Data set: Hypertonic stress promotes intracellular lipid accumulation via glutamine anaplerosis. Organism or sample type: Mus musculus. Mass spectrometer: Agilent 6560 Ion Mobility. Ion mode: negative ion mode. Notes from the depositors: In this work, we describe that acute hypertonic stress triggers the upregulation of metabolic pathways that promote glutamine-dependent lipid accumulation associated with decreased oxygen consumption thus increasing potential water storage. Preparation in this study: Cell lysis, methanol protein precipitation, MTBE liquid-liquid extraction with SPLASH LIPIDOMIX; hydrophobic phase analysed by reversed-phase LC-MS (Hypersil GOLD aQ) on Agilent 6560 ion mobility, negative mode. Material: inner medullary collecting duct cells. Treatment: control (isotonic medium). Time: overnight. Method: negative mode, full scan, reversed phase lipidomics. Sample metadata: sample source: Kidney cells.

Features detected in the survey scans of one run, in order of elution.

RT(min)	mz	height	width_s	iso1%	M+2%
11.03	315.0063	9.4e3	13	-	-
11.03	915.0568	7.9e3	83	-	-
11.04	483.0182	1.2e4	8	-	-
11.04	264.9912	1.1e4	16	-	-
11.04	725.0400	1.1e4	321	-	-
11.04	745.0404	9.6e3	263	-	-
11.04	292.9984	9.2e3	56	-	-
11.04	871.0528	9.1e3	321	-	-
11.06	905.0556	7.8e3	78	-	-
11.07	721.0408	1.1e4	323	-	-
11.07	883.0536	9.0e3	268	-	-
11.12	538.3944	2.2e4	6	-	-
11.12	511.3984	1.6e4	9	-	-
11.12	509.4200	1.4e4	8	-	-
11.12	341.2326	1.2e4	11	-	-
11.12	509.4558	1.2e4	9	-	-
11.12	511.4353	1.1e4	10	-	-
11.12	525.4143	1.1e4	9	-	-
11.12	467.4096	1.1e4	9	-	-
11.12	453.3947	1.1e4	11	-	-
11.12	483.3672	1.1e4	8	-	-
11.12	439.3780	1.1e4	10	-	-
11.12	327.2171	1.1e4	8	-	-
11.14	593.5143	2.3e4	11	48	-
11.14	621.5451	2.2e4	11	-	-
11.14	663.5833	1.8e4	8	-	-
11.14	793.4816	1.8e4	7	-	-
11.14	623.5526	1.7e4	4	-	-
11.14	808.5471	1.7e4	7	73	68
11.14	579.5326	1.7e4	11	-	-
11.14	495.4415	1.7e4	11	-	-
11.14	215.0924	1.6e4	9	-	-
11.14	521.4932	1.5e4	10	-	-
11.14	503.2855	1.5e4	8	-	-
11.14	523.4719	1.5e4	12	-	-
11.14	139.0763	1.4e4	7	-	-
11.14	553.4850	1.4e4	8	-	-
11.14	539.3949	1.4e4	9	-	-
11.14	675.3519	1.3e4	7	-	-
11.14	633.3234	1.3e4	7	-	-
11.14	591.2905	1.3e4	6	-	-
11.14	692.4641	1.3e4	7	-	-
11.14	313.2383	1.3e4	9	-	-
11.14	503.2447	1.3e4	8	-	-
11.14	591.3357	1.3e4	6	-	-
11.14	865.6937	1.3e4	7	-	-
11.14	614.3102	1.3e4	7	-	-
11.14	865.6026	1.2e4	6	-	-
11.14	657.3512	1.2e4	6	-	-
11.14	750.6304	1.2e4	8	-	-
11.14	567.4613	1.2e4	10	-	-
11.14	570.2798	1.2e4	6	-	-
11.14	571.2903	1.2e4	4	-	-
11.14	631.3156	1.2e4	7	-	-
11.14	667.5858	1.2e4	8	-	-
11.14	581.5449	1.1e4	9	-	-
11.14	599.3138	1.1e4	6	-	-
11.14	425.3622	1.1e4	9	-	-
11.14	610.3033	1.1e4	8	-	-
11.14	805.6524	1.1e4	8	-	-
11.14	752.6333	1.1e4	8	-	-
11.14	465.4310	1.1e4	72	-	-
11.14	359.1692	1.1e4	8	-	-
11.14	628.3164	1.1e4	6	-	-
11.14	441.3210	1.1e4	10	-	-
11.14	567.4964	1.1e4	9	-	-
11.14	568.2620	1.1e4	8	-	-
11.14	355.2485	1.0e4	7	-	-
11.14	761.3924	1.0e4	6	-	-
11.14	399.2741	1.0e4	10	-	-
11.14	299.2223	9.9e3	7	-	-
11.14	411.3468	9.7e3	9	-	-
11.16	185.0816	2.2e4	9	-	-
11.16	581.5128	2.1e4	11	-	-
11.16	705.4697	2.1e4	5	-	-
11.16	511.3244	2.0e4	6	-	-
11.16	717.4704	2.0e4	9	-	-
11.16	489.2716	2.0e4	11	-	-
11.16	653.5616	1.9e4	11	-	-
11.16	613.3183	1.8e4	8	-	-
11.16	459.2281	1.8e4	12	-	-
11.16	813.4804	1.8e4	8	-	-
11.16	841.5114	1.7e4	8	-	-
11.16	609.5013	1.6e4	10	-	-
11.16	869.5168	1.6e4	9	-	-
11.16	768.5560	1.5e4	5	-	-
11.16	187.0612	1.5e4	9	-	-
11.16	553.4774	1.5e4	12	-	-
11.16	551.3042	1.5e4	7	-	-
11.16	403.1969	1.4e4	8	-	-
11.16	585.3078	1.4e4	8	-	-
11.16	533.2944	1.4e4	6	-	-
11.16	639.5556	1.4e4	9	-	-
11.16	445.2430	1.4e4	10	-	-
11.16	723.6435	1.4e4	7	-	-
11.16	617.3199	1.4e4	8	-	-
11.16	607.3147	1.3e4	7	-	-
11.16	523.2708	1.3e4	8	-	-
11.16	811.6283	1.3e4	7	-	-
11.16	461.2369	1.3e4	11	-	-
11.16	601.3168	1.3e4	4	-	-
11.16	575.2886	1.3e4	6	-	-
11.16	639.3419	1.3e4	7	-	-
11.16	649.6088	1.3e4	8	-	-
11.16	285.2069	1.3e4	18	-	-
11.16	373.1861	1.3e4	17	-	-
11.16	689.3539	1.3e4	7	-	-
11.16	667.5445	1.3e4	7	-	-
11.16	851.6895	1.3e4	8	-	-
11.16	615.3167	1.2e4	8	-	-
11.16	529.2997	1.2e4	6	-	-
11.16	806.5111	1.2e4	5	-	-
11.16	649.3248	1.2e4	5	-	-
11.16	517.2545	1.2e4	8	-	-
11.16	849.6926	1.2e4	7	-	-
11.16	559.2831	1.2e4	7	-	-
11.16	677.3510	1.2e4	5	-	-
11.16	705.6001	1.2e4	7	-	-
11.16	169.0866	1.2e4	9	-	-
11.16	259.1182	1.2e4	18	-	-
11.16	673.3510	1.2e4	9	-	-
11.16	837.6769	1.1e4	7	-	-
11.16	707.3594	1.1e4	4	-	-
11.16	443.2275	1.1e4	6	-	-
11.16	783.6310	1.1e4	7	-	-
11.16	697.5927	1.1e4	6	-	-
11.16	597.3074	1.1e4	7	-	-
11.16	591.5335	1.1e4	5	-	-
11.16	339.1987	1.1e4	8	-	-
11.16	679.3637	1.1e4	6	-	-
11.16	463.2494	1.1e4	6	-	-
11.16	717.6013	1.1e4	4	-	-
11.16	508.4809	1.1e4	8	-	-
11.16	731.3837	1.1e4	6	-	-
11.16	733.3845	1.1e4	6	-	-
11.16	647.3332	1.1e4	9	-	-
11.16	607.3667	1.1e4	5	-	-
11.16	701.3667	1.1e4	7	-	-
11.16	459.2544	1.1e4	8	-	-
11.16	549.3551	1.1e4	4	-	-
11.16	569.3022	1.1e4	7	-	-
11.16	685.3680	1.1e4	4	-	-
11.16	643.3352	1.0e4	5	-	-
11.16	637.3246	1.0e4	4	-	-
11.16	714.5083	1.0e4	4	-	-
11.16	739.6040	1.0e4	6	-	-
11.16	369.2638	1.0e4	8	-	-
11.16	327.2538	1.0e4	6	-	-
11.16	768.6393	1.0e4	5	-	-
11.16	667.3600	1.0e4	5	-	-
11.16	654.3273	1.0e4	7	-	-
11.16	271.1909	1.0e4	17	-	-
11.16	735.3869	1.0e4	6	-	-
11.16	457.2788	1.0e4	7	-	-
11.16	512.2381	1.0e4	5	-	-
11.16	631.3652	9.7e3	6	-	-
11.16	515.2833	9.7e3	5	-	-
11.16	515.3201	9.7e3	6	-	-
11.16	668.3399	9.6e3	6	-	-
11.17	155.0713	2.1e4	9	-	-
11.17	145.0506	2.1e4	9	-	-
11.17	719.6160	2.1e4	9	58	-
11.17	758.5285	2.0e4	7	72	-
11.17	127.0400	2.0e4	10	-	-
11.17	735.6136	2.0e4	10	53	-
11.17	709.5957	2.0e4	10	52	64
11.17	788.5366	1.9e4	10	67	-
11.17	111.0451	1.9e4	10	-	-
11.17	737.6220	1.8e4	10	57	-
11.17	707.6038	1.8e4	11	-	-
11.17	765.6244	1.8e4	10	63	-
11.17	547.3118	1.7e4	9	-	-
11.17	823.6628	1.7e4	8	-	-
11.17	491.2840	1.7e4	10	-	-
11.17	605.5501	1.6e4	10	-	-
11.17	723.6109	1.6e4	8	-	-
11.17	677.5695	1.6e4	9	-	-
11.17	619.3157	1.5e4	8	-	-
11.17	431.2277	1.5e4	13	-	-
11.17	807.6632	1.5e4	10	68	92
11.17	507.2792	1.5e4	8	-	-
11.17	551.4667	1.5e4	9	-	-
11.17	587.3120	1.5e4	6	-	-
11.17	705.3442	1.5e4	7	-	-
11.17	563.3064	1.5e4	8	-	-
11.17	735.6451	1.4e4	7	-	-
11.17	579.4979	1.4e4	10	-	-
11.17	581.3115	1.4e4	8	-	-
11.17	199.0059	1.4e4	11	-	-
11.17	790.5156	1.4e4	6	-	-
11.17	523.5062	1.4e4	9	-	-
11.17	565.3042	1.4e4	8	-	-
11.17	137.0606	1.3e4	5	-	-
11.17	539.4672	1.3e4	8	-	-
11.17	561.3236	1.3e4	7	-	-
11.17	659.3391	1.3e4	7	-	-
11.17	527.2706	1.3e4	6	-	-
11.17	835.6805	1.3e4	8	-	-
11.17	487.2503	1.3e4	10	-	-
11.17	605.3529	1.3e4	7	-	-
11.17	329.1602	1.3e4	12	-	-
11.17	547.2643	1.3e4	8	-	-
11.17	655.3439	1.3e4	7	-	-
11.17	781.6311	1.2e4	8	-	-
11.17	749.3917	1.2e4	6	-	-
11.17	733.6233	1.2e4	8	-	-
11.17	517.2630	1.2e4	8	-	-
11.17	143.0712	1.2e4	5	-	-
11.17	521.2573	1.2e4	5	-	-
11.17	612.3100	1.2e4	6	-	-
11.17	863.6906	1.2e4	6	-	-
11.17	533.2575	1.2e4	5	-	-
11.17	345.1555	1.2e4	9	-	-
11.17	557.2745	1.2e4	6	-	-
11.17	501.2693	1.2e4	7	-	-
11.17	661.5730	1.2e4	8	-	-
11.17	475.2538	1.2e4	10	-	-
11.17	629.3237	1.2e4	5	-	-
11.17	519.2795	1.2e4	7	-	-
11.17	687.3483	1.2e4	6	-	-
11.17	433.2424	1.2e4	7	-	-
11.17	389.1812	1.1e4	7	-	-
11.17	717.3823	1.1e4	6	-	-
11.17	825.6576	1.1e4	4	-	-
11.17	485.2552	1.1e4	5	-	-
11.17	830.4739	1.1e4	4	-	-
11.17	763.3983	1.1e4	6	-	-
11.17	493.2632	1.1e4	5	-	-
11.17	535.2702	1.1e4	6	-	-
11.17	515.2465	1.1e4	8	-	-
11.17	715.3828	1.1e4	5	-	-
11.17	583.3128	1.1e4	7	-	-
11.17	681.3720	1.1e4	7	-	-
11.17	706.3488	1.1e4	5	-	-
11.17	577.3209	1.1e4	7	-	-
11.17	839.6559	1.1e4	4	-	-
11.17	487.2886	1.1e4	6	-	-
11.17	201.0769	1.1e4	7	-	-
11.17	577.2804	1.1e4	7	-	-
11.17	541.2782	1.0e4	6	-	-
11.17	529.2527	1.0e4	5	-	-
11.17	417.2116	1.0e4	7	-	-
11.17	907.7235	1.0e4	7	-	-
11.17	563.5034	1.0e4	8	-	-
11.17	471.2586	1.0e4	9	-	-
11.17	477.2679	1.0e4	7	-	-
11.17	789.4195	1.0e4	5	-	-
11.17	467.3725	1.0e4	9	-	-
11.17	539.4987	9.9e3	8	-	-
11.17	513.3050	9.8e3	6	-	-
11.17	573.3240	9.8e3	6	-	-
11.17	445.2058	9.7e3	5	-	-
11.17	828.5781	9.7e3	5	-	-
11.17	840.6527	9.7e3	7	-	-
11.17	489.3069	9.5e3	7	-	-
11.17	369.3001	9.3e3	8	-	-
11.19	144.9919	2.3e4	25	-	-
11.19	751.6294	2.0e4	10	-	-
11.19	665.5636	1.8e4	13	-	-
11.19	691.5871	1.8e4	10	-	-
11.19	740.5201	1.8e4	8	-	-
11.19	766.5353	1.7e4	9	-	-
11.19	679.6185	1.7e4	10	-	-
11.19	793.6584	1.6e4	10	62	-
11.19	481.4270	1.6e4	13	-	-
11.19	297.1530	1.5e4	9	-	-
11.19	129.0555	1.5e4	8	-	-
11.19	387.2016	1.5e4	13	-	-
11.19	415.2327	1.5e4	12	-	-
11.19	871.5416	1.4e4	6	-	-
11.19	779.6432	1.4e4	10	-	-
11.19	383.2795	1.4e4	11	-	-
11.19	677.6034	1.4e4	8	-	-
11.19	265.1478	1.4e4	8	-	-
11.19	577.5187	1.4e4	8	-	-
11.19	273.1339	1.4e4	13	-	-
11.19	791.6533	1.3e4	7	-	-
11.19	605.2989	1.3e4	7	-	-
11.19	867.6910	1.3e4	7	-	-
11.19	549.3261	1.3e4	7	-	-
11.19	449.2383	1.3e4	7	-	-
11.19	355.2847	1.3e4	8	-	-
11.19	447.2225	1.3e4	10	-	-
11.19	579.2944	1.2e4	5	-	-
11.19	589.3021	1.2e4	6	-	-
11.19	695.3709	1.2e4	6	-	-
11.19	567.3069	1.2e4	7	-	-
11.19	589.3557	1.2e4	6	-	-
11.19	287.1162	1.2e4	11	-	-
11.19	671.3528	1.1e4	8	-	-
11.19	473.2373	1.1e4	10	-	-
11.19	425.3262	1.1e4	8	-	-
11.19	652.5574	1.1e4	8	-	-
11.19	535.3105	1.1e4	6	-	-
11.19	357.1903	1.1e4	11	-	-
11.19	535.5073	1.1e4	6	-	-
11.19	315.1442	1.1e4	11	-	-
11.19	517.2990	1.0e4	8	-	-
11.19	622.5481	1.0e4	6	-	-
11.19	465.2335	9.8e3	6	-	-
11.19	909.7189	9.7e3	6	-	-
11.21	231.0872	2.2e4	12	-	-
11.21	749.6282	2.1e4	10	-	-
11.21	565.5185	2.1e4	14	-	-
11.21	649.5747	1.8e4	9	-	-
11.21	623.5590	1.6e4	6	-	-
11.21	665.6034	1.5e4	10	-	-
11.21	273.0980	1.2e4	11	-	-
11.21	610.5485	1.1e4	9	-	-
11.21	734.4897	1.1e4	6	-	-
11.22	918.5466	1.5e4	7	68	-
11.26	129.0191	1.2e4	6	-	-
11.26	737.0448	9.0e3	18	-	-
11.27	515.0212	1.2e4	66	-	-
11.27	791.0463	1.0e4	66	-	-
11.27	841.5243	8.4e3	8	-	-
11.29	664.4189	1.0e4	6	-	-
11.29	665.0365	1.0e4	68	-	-
11.29	585.0285	9.9e3	68	-	-
11.29	653.0374	9.8e3	41	-	-
11.29	897.0556	8.3e3	65	-	-
11.29	694.4299	7.8e3	5	-	-
11.31	453.0149	1.1e4	63	-	-
11.32	411.0139	1.0e4	15	-	-
11.32	1449.0688	8.1e3	11	-	-
11.34	813.5372	1.4e4	12	-	-
11.34	194.9898	1.2e4	49	-	-
11.34	266.9994	8.7e3	17	-	-
11.36	685.5297	1.2e4	11	-	-
11.36	441.0115	9.4e3	16	-	-
11.36	717.0421	9.3e3	27	-	-
11.36	219.0034	7.7e3	14	-	-
11.37	867.5379	1.9e4	16	49	-
11.37	527.0239	1.1e4	66	-	-
11.37	264.9954	1.0e4	7	-	-
11.37	209.0035	9.8e3	26	-	-
11.37	1475.0739	8.8e3	13	90	-
11.37	186.9999	8.4e3	40	-	-
11.39	483.0183	1.2e4	63	-	-
11.39	391.0073	1.2e4	56	-	-
11.39	395.0106	1.1e4	64	-	-
11.39	325.0017	1.1e4	64	-	-
11.39	503.0208	1.0e4	34	-	-
11.39	241.0077	9.4e3	20	-	-
11.39	409.0125	9.3e3	14	-	-
11.41	319.0024	1.4e4	66	-	-
11.41	286.9991	1.3e4	32	-	-
11.41	397.0119	1.1e4	63	-	-
11.41	377.0126	1.1e4	13	-	-
11.41	707.0402	9.7e3	68	-	-
11.41	293.0004	8.7e3	15	-	-
11.42	465.0176	1.3e4	66	-	-
11.42	236.9972	1.3e4	63	-	-
11.42	415.0140	1.3e4	64	-	-
11.42	437.0170	1.2e4	67	-	-
11.42	529.0241	1.1e4	65	-	-
11.42	230.9877	1.1e4	43	-	-
11.42	299.0014	1.1e4	61	-	-
11.42	224.9986	1.1e4	49	-	-
11.42	407.0105	1.0e4	63	-	-
11.42	517.0202	1.0e4	16	-	-
11.42	375.0061	1.0e4	63	-	-
11.42	461.0178	1.0e4	64	-	-
11.42	463.0151	9.9e3	14	-	-
11.42	679.0366	9.8e3	66	-	-
11.42	254.9955	9.8e3	15	-	-
11.42	273.0084	9.4e3	8	-	-
11.42	279.0034	9.2e3	48	-	-
11.42	162.9825	8.8e3	20	-	-
11.44	242.9879	1.3e4	24	-	-
11.44	289.0074	1.2e4	60	-	-
11.44	537.0230	1.1e4	66	-	-
11.44	393.0102	1.1e4	62	-	-
11.44	353.0072	1.1e4	62	-	-
11.44	387.0128	1.0e4	64	-	-
11.44	757.5032	1.0e4	8	-	-
11.44	806.5058	9.7e3	15	-	-
11.44	305.0200	8.1e3	17	-	-
11.44	251.0044	7.7e3	23	-	-
11.46	540.4638	2.2e4	8	43	-
11.46	816.5031	1.7e4	11	52	-
11.46	321.0076	1.1e4	65	-	-
11.46	804.5167	1.1e4	9	-	-
11.47	301.0043	1.2e4	63	-	-
11.47	501.0242	1.1e4	16	-	-
11.47	925.5060	1.0e4	7	-	-
11.47	337.0044	1.0e4	8	-	-
11.47	685.0395	9.4e3	68	-	-
11.47	547.5099	7.9e3	11	-	-
11.49	1478.0448	1.4e4	11	86	47
11.49	505.0195	1.1e4	65	-	-
11.49	451.0154	1.1e4	43	-	-
11.49	257.0033	9.2e3	48	-	-
11.49	311.0051	8.8e3	38	-	-
11.51	307.0034	1.3e4	65	-	-
11.51	1587.0491	1.3e4	7	95	60
11.51	487.0192	1.2e4	66	-	-
11.51	647.0351	1.0e4	67	-	-
11.51	263.0041	9.8e3	18	-	-
11.51	697.0392	9.7e3	68	-	-
